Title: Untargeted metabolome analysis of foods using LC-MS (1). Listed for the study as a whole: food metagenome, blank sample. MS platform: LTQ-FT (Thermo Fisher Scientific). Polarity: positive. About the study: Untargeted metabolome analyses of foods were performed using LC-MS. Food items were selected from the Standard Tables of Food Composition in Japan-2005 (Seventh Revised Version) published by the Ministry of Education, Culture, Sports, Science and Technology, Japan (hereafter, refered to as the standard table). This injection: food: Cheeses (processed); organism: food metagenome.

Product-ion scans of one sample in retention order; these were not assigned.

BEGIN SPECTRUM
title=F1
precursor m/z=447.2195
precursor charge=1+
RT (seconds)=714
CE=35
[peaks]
248.080 18.04
301.219 6.78
412.278 9.09
429.275 100.00
END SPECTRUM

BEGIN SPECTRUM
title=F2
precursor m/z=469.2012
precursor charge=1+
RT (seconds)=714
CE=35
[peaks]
270.244 2.78
279.216 3.91
295.248 12.76
323.178 32.93
341.280 27.44
397.366 2.84
408.324 8.01
424.253 26.68
425.296 7.36
434.285 5.10
452.197 100.00
453.328 4.37
END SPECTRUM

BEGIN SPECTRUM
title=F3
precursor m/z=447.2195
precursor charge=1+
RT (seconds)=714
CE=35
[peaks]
248.131 18.91
249.143 2.20
301.138 6.35
412.316 6.32
429.275 100.00
430.285 24.05
END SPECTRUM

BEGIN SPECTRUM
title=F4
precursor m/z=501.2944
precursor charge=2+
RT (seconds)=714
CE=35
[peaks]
203.068 7.30
244.173 8.71
320.896 27.83
356.298 4.05
383.132 4.71
388.055 7.39
428.706 5.68
437.357 7.43
484.203 7.78
492.782 100.00
493.438 19.13
517.446 8.91
646.412 15.42
687.560 4.91
740.513 4.25
741.489 6.52
758.576 50.83
759.676 12.60
774.514 45.17
775.567 21.85
873.587 45.43
874.602 17.74
END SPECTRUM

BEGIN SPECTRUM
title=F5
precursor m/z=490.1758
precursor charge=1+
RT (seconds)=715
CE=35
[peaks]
148.048 100.00
244.064 5.39
245.163 13.17
250.150 4.84
298.149 6.51
310.164 4.14
325.039 22.06
343.101 12.27
358.431 7.60
361.061 4.00
374.293 4.68
391.755 5.66
432.422 4.53
444.417 5.06
447.434 18.81
454.331 6.43
455.386 5.95
471.457 16.03
472.388 62.01
473.387 4.99
480.897 13.24
481.534 15.70
END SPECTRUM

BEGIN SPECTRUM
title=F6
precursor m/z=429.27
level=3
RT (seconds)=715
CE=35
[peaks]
146.967 2.72
213.036 4.54
230.125 23.21
266.042 21.18
283.206 5.94
394.210 2.65
411.232 14.22
412.254 100.00
END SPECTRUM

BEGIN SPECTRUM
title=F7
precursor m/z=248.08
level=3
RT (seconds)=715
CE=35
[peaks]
119.045 2.35
147.073 18.63
170.012 7.29
185.412 3.16
187.075 6.02
195.109 3.30
203.293 5.30
213.003 45.51
230.035 68.65
231.153 100.00
END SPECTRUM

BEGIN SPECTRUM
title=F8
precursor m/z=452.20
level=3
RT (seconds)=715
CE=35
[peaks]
279.242 14.58
295.207 31.32
305.251 3.18
306.162 2.64
323.247 100.00
380.063 3.03
407.089 2.11
408.314 45.19
417.216 2.13
424.257 73.34
434.254 34.11
435.181 4.04
END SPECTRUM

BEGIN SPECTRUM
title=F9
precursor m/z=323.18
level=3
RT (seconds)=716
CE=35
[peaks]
222.014 2.13
235.152 3.99
279.079 34.77
295.205 100.00
305.076 3.33
306.145 4.70
END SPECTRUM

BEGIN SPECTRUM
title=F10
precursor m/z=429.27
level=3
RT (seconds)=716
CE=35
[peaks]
146.967 2.09
213.045 5.46
230.129 22.89
266.125 21.01
283.247 5.99
394.190 4.56
411.403 20.87
412.219 100.00
END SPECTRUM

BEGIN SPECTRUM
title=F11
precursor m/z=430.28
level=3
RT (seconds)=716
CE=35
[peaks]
194.882 3.08
213.938 4.17
230.078 11.52
231.016 14.39
266.081 10.75
267.039 12.50
284.094 4.62
359.357 3.61
395.248 2.58
396.270 3.23
412.376 25.05
413.244 100.00
END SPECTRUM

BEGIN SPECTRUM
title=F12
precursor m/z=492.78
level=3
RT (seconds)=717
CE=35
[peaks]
146.574 3.56
182.921 11.41
184.361 18.91
211.042 4.50
226.547 33.52
244.338 5.05
329.243 10.65
370.391 3.78
379.430 48.19
381.843 11.40
384.023 10.42
388.007 4.39
419.379 23.28
428.629 100.00
459.437 12.65
483.356 72.80
484.375 28.56
485.214 10.32
END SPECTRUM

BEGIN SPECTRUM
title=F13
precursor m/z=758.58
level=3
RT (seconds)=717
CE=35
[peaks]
265.639 7.45
314.250 6.57
357.140 19.81
460.492 8.40
483.486 13.59
501.469 63.48
502.739 20.23
531.366 36.57
532.388 12.68
538.394 11.87
556.564 20.06
558.447 6.25
564.532 6.83
594.818 8.94
627.432 11.95
630.375 66.65
640.299 8.39
669.833 15.11
682.611 5.66
723.551 27.27
730.520 19.85
740.583 100.00
END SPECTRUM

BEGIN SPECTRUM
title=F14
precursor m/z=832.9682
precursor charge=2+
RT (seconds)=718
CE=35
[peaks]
364.367 29.39
373.242 34.77
519.504 16.48
647.217 58.74
729.539 15.58
750.788 14.99
759.741 51.61
768.843 29.91
808.429 42.94
815.395 41.02
816.141 27.71
824.282 100.00
857.625 48.14
936.607 15.26
994.761 18.86
1122.749 17.33
1146.923 15.73
1283.728 38.75
1284.786 23.22
1292.859 90.28
1293.864 42.24
1411.868 44.60
END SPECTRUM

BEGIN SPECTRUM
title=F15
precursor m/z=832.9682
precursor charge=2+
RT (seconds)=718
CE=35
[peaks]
364.338 19.25
373.302 22.03
519.485 8.47
638.520 10.91
647.170 30.30
759.500 16.03
760.302 12.89
768.741 29.59
808.615 17.85
815.458 23.10
816.168 22.85
824.348 100.00
825.275 11.74
857.670 22.68
858.751 11.97
1146.740 8.75
1283.728 19.02
1284.853 15.81
1292.725 39.67
1293.828 34.77
1411.883 20.25
1413.005 13.96
END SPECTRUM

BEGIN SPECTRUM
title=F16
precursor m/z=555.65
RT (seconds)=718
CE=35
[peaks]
226.081 7.20
297.128 6.42
356.264 13.72
365.419 10.06
373.255 41.43
418.464 11.65
426.325 7.80
489.001 13.81
495.345 7.86
497.550 7.61
501.055 30.62
502.118 6.23
506.886 100.00
507.601 13.90
512.924 7.06
519.382 21.62
520.361 7.57
536.905 9.00
537.726 14.71
538.461 8.28
544.299 18.46
544.983 6.35
END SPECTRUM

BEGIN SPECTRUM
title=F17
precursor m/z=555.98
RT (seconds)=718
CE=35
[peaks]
226.163 5.35
356.295 7.85
365.331 8.53
373.218 28.81
374.301 5.61
418.424 12.02
426.288 5.02
429.504 5.15
464.383 4.01
469.358 6.16
489.039 7.92
500.928 17.64
501.569 6.80
507.009 100.00
512.666 6.78
519.479 14.48
520.508 4.82
537.359 5.92
538.360 9.40
540.747 5.11
544.129 11.30
544.801 7.24
END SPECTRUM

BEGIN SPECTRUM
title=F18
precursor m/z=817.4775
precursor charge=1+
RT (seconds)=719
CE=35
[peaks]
347.287 4.07
354.416 10.35
372.121 11.64
435.302 5.67
453.449 35.11
471.420 60.94
485.516 4.43
534.648 3.98
572.496 6.00
574.486 9.35
582.443 4.43
599.528 44.48
600.693 6.62
626.713 3.80
661.517 11.33
692.473 6.03
710.562 100.00
728.592 50.00
781.578 3.94
782.578 3.71
799.502 31.20
800.457 5.05
END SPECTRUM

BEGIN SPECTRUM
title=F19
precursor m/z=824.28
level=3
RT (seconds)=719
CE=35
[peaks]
286.639 34.42
364.493 28.91
373.182 63.72
458.603 23.32
474.380 13.22
502.447 9.22
628.976 13.96
638.619 28.56
642.355 23.73
671.377 22.53
687.715 36.47
711.483 22.61
750.981 84.33
751.733 100.00
759.420 46.68
774.236 8.36
790.182 23.32
806.491 24.99
808.292 17.87
808.931 9.50
815.216 79.83
816.225 49.56
END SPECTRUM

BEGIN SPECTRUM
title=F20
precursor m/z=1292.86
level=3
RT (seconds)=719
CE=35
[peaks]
626.645 3.41
729.805 7.10
903.528 19.91
1018.347 3.93
1022.625 3.66
1118.502 4.02
1136.813 11.71
1145.026 3.02
1147.716 9.38
1163.816 36.67
1231.785 10.22
1247.741 10.49
1248.911 24.07
1258.923 5.78
1264.888 20.00
1274.809 56.88
1275.927 100.00
END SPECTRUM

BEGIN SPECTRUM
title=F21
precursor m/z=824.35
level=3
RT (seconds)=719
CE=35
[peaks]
283.436 24.98
330.004 4.93
347.517 9.84
363.241 17.02
364.304 100.00
365.015 7.68
373.238 19.15
502.691 5.67
604.588 5.24
637.911 16.76
684.825 11.91
686.724 12.68
696.501 40.48
706.641 16.88
713.679 24.80
718.376 7.58
750.661 47.97
769.647 52.93
805.875 7.97
806.596 6.93
808.737 14.06
815.394 62.55
END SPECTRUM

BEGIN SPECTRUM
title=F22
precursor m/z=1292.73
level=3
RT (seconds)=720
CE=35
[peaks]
684.539 3.14
701.594 2.33
729.860 5.54
757.496 3.26
798.696 2.67
1114.059 3.12
1118.696 3.24
1122.974 3.09
1136.663 7.72
1157.878 3.00
1161.477 4.87
1163.834 14.81
1232.004 4.38
1246.818 2.52
1247.763 3.99
1248.899 16.86
1250.738 2.87
1264.986 27.49
1274.948 57.23
1275.953 100.00
END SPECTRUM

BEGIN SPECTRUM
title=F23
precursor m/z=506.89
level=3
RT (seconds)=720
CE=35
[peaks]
260.063 5.52
299.264 4.40
351.275 8.84
359.720 4.59
364.363 5.94
365.630 8.56
407.389 4.67
408.026 11.58
450.413 23.74
464.109 11.10
465.122 4.82
469.783 4.55
470.634 4.63
485.888 5.94
487.320 9.80
488.970 17.29
491.594 23.00
492.314 28.71
495.413 100.00
497.451 54.20
498.618 4.46
500.416 13.60
END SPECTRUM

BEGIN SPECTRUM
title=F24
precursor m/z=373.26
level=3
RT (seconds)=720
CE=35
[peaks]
129.019 2.67
150.822 4.41
197.922 7.92
226.082 100.00
259.181 5.36
276.226 12.36
355.668 20.02
356.270 39.79
END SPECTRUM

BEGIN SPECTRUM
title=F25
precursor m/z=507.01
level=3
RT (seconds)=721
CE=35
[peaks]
226.156 28.47
266.291 16.66
365.316 20.15
366.208 20.48
400.462 18.63
401.606 19.51
407.494 55.27
431.232 37.55
450.345 19.65
459.216 20.15
464.617 50.78
465.276 28.20
469.170 58.25
469.936 22.67
483.595 32.20
489.353 19.36
491.893 99.07
492.607 81.01
495.178 91.16
495.885 100.00
497.496 31.86
500.828 75.68
END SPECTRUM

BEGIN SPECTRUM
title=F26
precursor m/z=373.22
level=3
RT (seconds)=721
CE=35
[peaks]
128.782 4.32
197.954 3.39
226.062 100.00
276.224 9.93
286.210 3.00
355.464 8.44
356.211 39.18
END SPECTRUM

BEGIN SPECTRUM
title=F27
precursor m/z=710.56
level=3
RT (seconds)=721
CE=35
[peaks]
198.207 3.98
210.038 2.32
215.992 4.14
223.031 3.49
239.864 2.85
297.410 2.25
372.426 5.29
418.400 2.14
435.444 6.43
443.549 3.56
453.269 43.51
467.432 7.19
471.351 100.00
483.459 3.40
488.659 5.77
554.427 8.72
582.371 3.11
675.437 8.59
692.658 24.56
END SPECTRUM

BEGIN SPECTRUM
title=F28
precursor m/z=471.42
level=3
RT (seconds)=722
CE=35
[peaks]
216.190 5.90
297.232 3.61
315.217 3.61
325.232 2.67
354.509 2.57
372.215 11.13
390.461 2.15
394.325 2.28
412.204 2.42
418.571 3.05
435.485 6.02
436.483 7.87
443.244 4.05
453.440 100.00
END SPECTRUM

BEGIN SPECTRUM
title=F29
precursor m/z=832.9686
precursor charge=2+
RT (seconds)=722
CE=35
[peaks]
364.299 28.47
373.201 27.71
519.437 11.79
638.402 18.24
647.057 34.23
729.689 14.64
759.701 56.84
808.403 35.21
815.414 39.33
816.124 13.44
824.305 100.00
857.661 39.48
994.665 15.61
1122.758 12.24
1146.645 19.26
1275.841 12.55
1283.711 49.19
1284.728 27.61
1292.844 92.38
1293.812 40.01
1411.801 35.40
1412.797 17.33
END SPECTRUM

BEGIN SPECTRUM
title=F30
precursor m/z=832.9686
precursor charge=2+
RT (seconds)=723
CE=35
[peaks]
364.330 15.53
373.255 18.84
638.933 9.36
647.284 36.45
729.531 12.38
759.763 42.63
808.433 21.06
815.407 32.42
816.280 15.44
824.329 100.00
825.137 13.89
857.648 22.86
858.656 12.73
994.709 11.74
1122.804 10.82
1146.660 17.11
1283.775 25.02
1284.761 20.07
1292.806 52.10
1293.839 36.50
1411.732 22.61
1412.716 10.82
END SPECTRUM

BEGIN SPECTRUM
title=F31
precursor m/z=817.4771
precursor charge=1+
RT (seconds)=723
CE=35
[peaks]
354.292 8.98
372.255 15.69
435.274 3.53
443.346 7.17
446.439 3.29
453.261 35.50
471.344 100.00
536.516 3.06
572.492 7.33
574.445 8.56
582.724 3.10
599.364 39.14
600.523 7.56
661.577 24.00
664.256 3.22
692.507 2.99
710.526 98.73
728.568 93.99
746.732 3.55
781.558 3.87
782.638 10.20
799.611 37.92
END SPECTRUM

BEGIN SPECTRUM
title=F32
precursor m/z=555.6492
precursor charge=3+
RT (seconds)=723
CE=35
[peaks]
226.101 4.12
356.231 3.19
365.453 3.86
373.262 16.66
489.245 3.95
497.779 3.31
500.862 8.02
501.589 5.19
506.974 59.77
512.872 3.68
519.438 8.40
538.423 4.03
540.669 6.40
544.406 8.24
574.107 9.97
638.266 7.27
647.258 100.00
648.101 4.94
695.879 8.54
750.976 3.16
759.761 18.60
760.655 3.52
END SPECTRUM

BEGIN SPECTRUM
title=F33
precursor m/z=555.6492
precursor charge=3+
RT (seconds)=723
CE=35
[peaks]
373.258 14.32
469.555 3.40
498.023 2.81
501.241 11.92
506.954 50.73
519.457 9.72
520.430 2.62
535.275 2.44
544.111 7.67
544.821 3.28
573.895 7.45
574.555 3.13
633.240 2.95
638.360 9.66
639.036 3.43
647.235 100.00
648.086 12.03
695.873 2.62
711.702 2.93
759.536 14.50
760.227 17.59
936.647 2.49
END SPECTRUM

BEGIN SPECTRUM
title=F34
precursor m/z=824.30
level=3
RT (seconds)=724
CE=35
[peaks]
276.347 9.83
330.441 12.83
346.481 10.47
364.336 100.00
373.409 20.37
484.914 10.48
543.270 18.08
630.680 16.02
647.033 23.32
711.621 11.30
746.672 11.55
750.536 30.18
751.188 43.63
760.267 89.06
780.974 22.41
793.835 11.14
794.617 19.65
801.661 22.92
808.450 27.05
809.505 16.93
815.422 63.18
816.291 21.28
END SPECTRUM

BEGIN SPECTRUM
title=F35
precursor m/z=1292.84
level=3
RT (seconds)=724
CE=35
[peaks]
619.510 2.43
684.577 4.46
774.553 4.43
893.502 5.51
1023.931 2.26
1049.785 3.73
1136.771 10.25
1163.759 14.59
1179.872 6.54
1198.630 4.93
1231.664 14.11
1239.748 5.07
1240.906 5.16
1248.647 12.57
1249.352 6.37
1257.826 28.54
1264.554 17.98
1274.946 45.48
1276.023 100.00
END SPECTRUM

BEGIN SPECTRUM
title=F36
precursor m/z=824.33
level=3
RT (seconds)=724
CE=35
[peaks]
261.139 17.65
329.089 13.89
347.380 11.74
364.372 100.00
373.394 40.48
552.976 14.11
591.404 12.37
630.263 11.56
638.230 25.63
647.321 11.03
711.584 30.27
741.946 21.04
760.964 22.57
775.798 11.68
789.575 11.68
793.752 17.13
794.670 16.21
806.853 63.33
807.763 14.89
808.499 12.67
815.486 73.34
816.245 13.73
END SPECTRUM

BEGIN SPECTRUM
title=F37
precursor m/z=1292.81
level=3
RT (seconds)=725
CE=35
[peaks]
911.719 3.23
927.468 3.97
1072.658 4.43
1105.838 7.68
1122.126 3.12
1124.743 5.28
1136.954 5.47
1161.922 3.93
1162.737 4.20
1163.777 36.21
1231.820 10.60
1233.461 3.37
1234.100 5.16
1247.912 3.66
1248.944 35.42
1257.927 12.79
1258.955 5.78
1264.907 18.02
1274.856 70.56
1275.797 100.00
1276.778 3.03
1280.278 7.97
END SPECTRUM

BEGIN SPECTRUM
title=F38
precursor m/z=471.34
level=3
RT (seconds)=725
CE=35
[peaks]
210.100 2.85
297.296 4.08
315.380 2.10
343.080 4.71
354.298 7.25
372.058 10.32
400.178 2.63
405.316 4.28
417.105 2.16
418.507 2.27
435.386 5.33
436.341 6.27
443.550 4.17
453.418 100.00
454.424 4.09
END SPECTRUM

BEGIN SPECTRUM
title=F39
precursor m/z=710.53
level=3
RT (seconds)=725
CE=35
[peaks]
216.112 10.44
244.479 6.82
279.941 4.35
297.295 11.93
339.303 8.39
354.368 6.19
372.264 19.98
424.553 3.76
443.425 15.10
448.516 6.40
453.400 63.92
471.264 100.00
471.877 6.13
488.468 5.44
536.588 4.48
537.333 10.10
546.385 5.68
554.645 10.96
582.161 7.24
592.849 7.79
692.470 42.14
693.566 6.46
END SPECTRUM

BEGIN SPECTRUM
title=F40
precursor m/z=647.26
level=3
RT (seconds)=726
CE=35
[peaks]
364.385 8.34
382.505 6.24
501.525 7.56
519.369 23.54
561.286 6.60
562.315 5.00
564.634 11.61
569.065 9.72
569.965 7.09
583.317 6.01
591.743 5.57
609.711 6.64
617.705 6.08
618.371 6.08
620.458 5.87
624.769 6.86
625.884 8.10
629.346 14.94
630.149 20.51
638.014 41.38
638.621 100.00
639.559 15.66
END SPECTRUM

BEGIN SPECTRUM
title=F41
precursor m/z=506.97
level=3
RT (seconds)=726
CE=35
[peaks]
251.418 10.11
294.200 5.62
351.495 9.79
407.581 15.33
436.332 6.80
436.967 6.04
438.489 10.02
443.926 9.99
450.129 33.72
455.076 7.44
458.943 5.48
468.730 19.42
469.851 24.56
474.462 6.88
480.537 5.72
489.341 6.05
491.800 57.37
492.829 5.63
495.270 100.00
496.016 6.96
497.695 33.15
500.800 18.51
END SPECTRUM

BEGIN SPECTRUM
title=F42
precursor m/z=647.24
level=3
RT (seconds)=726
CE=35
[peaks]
364.505 5.59
382.385 4.11
501.393 4.96
502.317 4.82
519.337 20.63
520.469 3.08
542.110 3.43
546.318 4.71
547.405 4.30
562.445 6.16
564.450 14.87
569.842 8.76
583.060 5.87
590.593 3.91
617.990 6.25
618.831 3.00
624.478 7.98
629.995 19.92
633.419 4.83
634.246 3.17
638.324 100.00
639.228 25.59
END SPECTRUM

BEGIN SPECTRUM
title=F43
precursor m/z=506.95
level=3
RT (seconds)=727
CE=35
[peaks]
225.955 19.30
260.766 7.24
365.320 37.82
382.266 7.67
395.153 11.68
438.595 13.68
444.343 21.19
445.149 13.15
449.803 25.46
450.417 19.46
464.372 21.63
470.000 15.27
482.810 8.72
483.488 9.57
485.563 9.42
486.615 10.76
487.457 13.04
491.992 35.96
495.280 91.26
497.655 100.00
498.502 14.39
500.611 37.06
END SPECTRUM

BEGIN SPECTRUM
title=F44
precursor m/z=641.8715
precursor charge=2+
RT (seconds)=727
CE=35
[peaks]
231.055 10.84
244.161 12.26
266.276 3.07
509.553 9.88
520.626 2.35
542.351 3.00
569.161 28.96
578.097 100.00
604.451 4.77
632.969 5.53
633.708 13.99
679.384 6.40
723.568 2.62
774.553 2.88
807.656 3.38
869.503 3.01
893.701 2.40
911.532 5.10
1017.648 51.46
1018.700 23.96
1039.656 32.79
1040.737 17.13
END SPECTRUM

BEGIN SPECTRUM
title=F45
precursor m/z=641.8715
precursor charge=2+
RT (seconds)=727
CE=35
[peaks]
231.082 12.66
244.125 7.81
266.224 4.09
476.446 4.35
509.621 9.95
569.134 35.42
569.970 5.41
578.135 100.00
578.989 12.13
604.500 4.84
633.349 10.71
634.016 8.42
679.352 7.60
774.493 5.20
807.605 4.62
911.571 4.07
1017.624 56.98
1018.661 31.37
1019.642 5.98
1039.663 29.27
1040.720 16.04
1041.805 3.85
END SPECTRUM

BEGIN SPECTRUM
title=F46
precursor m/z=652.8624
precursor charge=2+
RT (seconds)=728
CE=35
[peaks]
231.066 10.73
266.231 5.22
458.406 2.83
520.376 12.28
521.031 4.70
564.467 2.10
580.173 39.50
581.182 2.50
589.119 100.00
595.593 3.99
604.578 17.18
626.678 2.29
636.045 2.46
644.341 8.61
645.161 4.30
701.524 9.13
829.646 4.81
942.833 7.91
1039.681 68.51
1040.761 26.86
1061.638 5.53
END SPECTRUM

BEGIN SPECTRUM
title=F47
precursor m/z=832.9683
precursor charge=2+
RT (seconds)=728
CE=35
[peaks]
364.403 20.08
373.268 20.13
638.346 17.55
647.218 48.54
750.702 13.38
759.633 44.04
768.730 21.00
808.379 33.62
815.497 37.40
816.308 20.30
824.277 100.00
857.724 33.20
994.829 23.56
1122.745 15.77
1146.683 23.94
1274.952 13.92
1283.781 59.23
1284.841 12.32
1292.853 94.19
1293.889 39.84
1411.899 41.55
1412.811 14.67
END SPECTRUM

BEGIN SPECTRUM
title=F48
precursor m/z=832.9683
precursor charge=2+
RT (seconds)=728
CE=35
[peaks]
364.408 14.49
373.332 36.72
638.357 13.59
647.229 33.59
759.524 21.97
760.125 13.51
768.912 25.42
808.505 31.05
815.357 23.84
816.052 33.25
824.300 100.00
825.193 19.67
857.649 25.49
1122.664 11.76
1146.745 17.61
1283.744 28.47
1284.700 14.15
1292.847 61.18
1293.778 47.17
1294.953 17.61
1411.814 26.95
1412.872 24.93
END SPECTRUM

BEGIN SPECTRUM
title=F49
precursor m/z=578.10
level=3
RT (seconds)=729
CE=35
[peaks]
235.253 2.16
244.189 9.08
330.361 2.92
501.115 2.84
504.851 2.47
509.455 28.34
542.164 2.91
560.373 4.22
561.035 2.74
568.594 2.13
569.225 100.00
END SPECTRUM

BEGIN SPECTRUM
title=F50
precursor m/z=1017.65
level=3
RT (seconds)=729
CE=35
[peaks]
436.271 9.97
458.323 3.02
564.615 4.77
599.241 2.06
604.560 4.61
679.595 9.30
705.594 8.43
756.469 6.44
774.500 100.00
807.360 2.03
871.714 3.34
930.847 2.56
999.583 11.96
1000.545 10.10
END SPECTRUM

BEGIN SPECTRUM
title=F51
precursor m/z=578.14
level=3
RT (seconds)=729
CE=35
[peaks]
235.139 2.67
244.098 6.17
456.355 2.30
504.860 2.78
509.585 28.64
560.459 4.63
569.168 100.00
END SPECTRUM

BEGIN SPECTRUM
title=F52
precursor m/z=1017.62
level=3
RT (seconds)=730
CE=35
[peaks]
436.213 5.75
458.375 2.82
564.569 4.61
604.459 8.00
679.482 19.89
688.581 4.47
705.364 4.45
739.500 7.26
756.631 6.51
757.626 5.98
774.503 100.00
982.971 2.77
999.860 17.87
1000.709 16.17
END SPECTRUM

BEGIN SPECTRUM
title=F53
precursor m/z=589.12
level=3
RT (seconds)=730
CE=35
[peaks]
235.201 2.14
330.355 3.29
415.406 2.17
458.344 2.08
520.614 25.10
571.384 4.66
580.090 100.00
580.875 2.77
END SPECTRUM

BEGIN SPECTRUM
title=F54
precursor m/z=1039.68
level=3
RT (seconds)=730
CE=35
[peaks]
564.221 3.22
626.372 2.68
701.498 7.23
768.698 7.15
796.519 2.49
814.615 2.03
829.548 2.51
893.593 7.03
911.619 38.89
912.684 3.91
994.673 10.55
995.831 3.07
1004.690 2.43
1021.802 25.07
1022.670 100.00
1023.767 12.39
END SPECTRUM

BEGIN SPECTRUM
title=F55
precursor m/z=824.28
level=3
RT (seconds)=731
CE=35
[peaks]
362.516 9.80
364.429 16.58
365.409 6.82
451.295 8.75
493.388 8.76
624.674 69.97
647.021 21.68
712.688 17.05
719.669 8.80
751.392 63.04
759.715 8.10
773.406 12.01
774.197 11.35
789.420 22.12
808.215 26.56
810.440 19.63
816.052 100.00
END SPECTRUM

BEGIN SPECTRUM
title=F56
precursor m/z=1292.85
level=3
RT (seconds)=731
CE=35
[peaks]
774.350 11.27
1041.516 3.08
1112.791 9.02
1137.120 5.42
1164.077 14.43
1179.723 4.06
1231.951 19.82
1233.780 17.15
1240.058 8.83
1248.773 36.06
1264.812 16.37
1275.532 100.00
1276.189 7.15
END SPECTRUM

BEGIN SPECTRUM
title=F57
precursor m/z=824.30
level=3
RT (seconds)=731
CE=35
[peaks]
313.149 29.52
347.536 26.98
364.508 100.00
365.566 28.42
373.127 9.09
416.422 9.11
459.457 8.22
573.054 71.53
624.935 18.51
639.009 6.73
678.033 25.81
683.256 7.01
687.081 33.91
712.601 59.96
730.523 15.77
746.914 29.44
790.677 18.14
799.682 9.12
807.261 50.00
808.554 35.47
815.092 72.66
816.474 6.61
END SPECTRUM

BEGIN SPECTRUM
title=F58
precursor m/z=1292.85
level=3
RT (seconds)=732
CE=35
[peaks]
911.305 23.25
953.920 6.06
1004.523 13.24
1039.484 4.48
1061.418 34.67
1164.146 36.40
1180.904 5.01
1207.936 7.39
1215.104 13.15
1247.870 5.82
1257.807 35.35
1258.647 10.71
1264.011 27.47
1264.923 44.43
1275.156 49.98
1275.850 100.00
END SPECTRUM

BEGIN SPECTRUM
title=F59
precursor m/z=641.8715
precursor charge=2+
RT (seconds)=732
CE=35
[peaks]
231.166 12.39
232.047 2.51
244.151 8.22
248.172 3.88
266.221 4.12
509.651 9.86
569.080 34.52
570.023 3.01
578.049 100.00
624.643 4.07
633.553 17.05
679.479 6.19
680.517 3.38
774.542 3.71
807.600 3.15
893.744 2.35
911.509 3.00
920.669 3.56
1017.678 55.42
1018.735 24.45
1039.648 28.27
1040.775 13.66
END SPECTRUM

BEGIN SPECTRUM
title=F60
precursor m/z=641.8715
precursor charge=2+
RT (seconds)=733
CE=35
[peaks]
231.122 24.26
244.168 12.61
266.189 5.45
509.646 19.41
569.120 48.10
570.040 4.74
577.966 100.00
578.614 58.06
604.565 5.85
633.362 23.96
634.106 7.46
679.339 8.42
723.573 4.86
807.582 4.19
911.600 7.11
920.760 5.39
1017.626 74.95
1018.622 43.09
1019.650 7.29
1039.669 40.70
1040.721 18.31
1041.789 6.36
END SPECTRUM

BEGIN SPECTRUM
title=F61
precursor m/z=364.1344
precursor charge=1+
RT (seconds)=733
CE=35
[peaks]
203.095 8.11
231.069 100.00
346.120 5.09
END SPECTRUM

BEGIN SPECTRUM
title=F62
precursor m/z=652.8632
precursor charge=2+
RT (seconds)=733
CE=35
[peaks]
231.089 13.55
232.203 2.33
266.283 3.94
520.573 16.35
564.276 2.73
580.156 43.48
589.088 100.00
589.940 2.19
604.452 6.92
635.452 6.32
643.945 2.50
644.627 16.16
701.544 10.02
702.536 2.68
829.550 5.98
942.565 9.71
1039.687 76.37
1040.692 37.96
1061.630 4.33
END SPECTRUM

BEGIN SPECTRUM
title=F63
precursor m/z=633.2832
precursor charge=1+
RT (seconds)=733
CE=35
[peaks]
257.214 3.55
341.169 2.49
368.191 4.90
376.270 4.12
479.140 2.08
496.223 29.37
514.216 6.91
580.182 5.10
597.344 100.00
598.402 9.05
615.276 68.02
616.320 3.92
END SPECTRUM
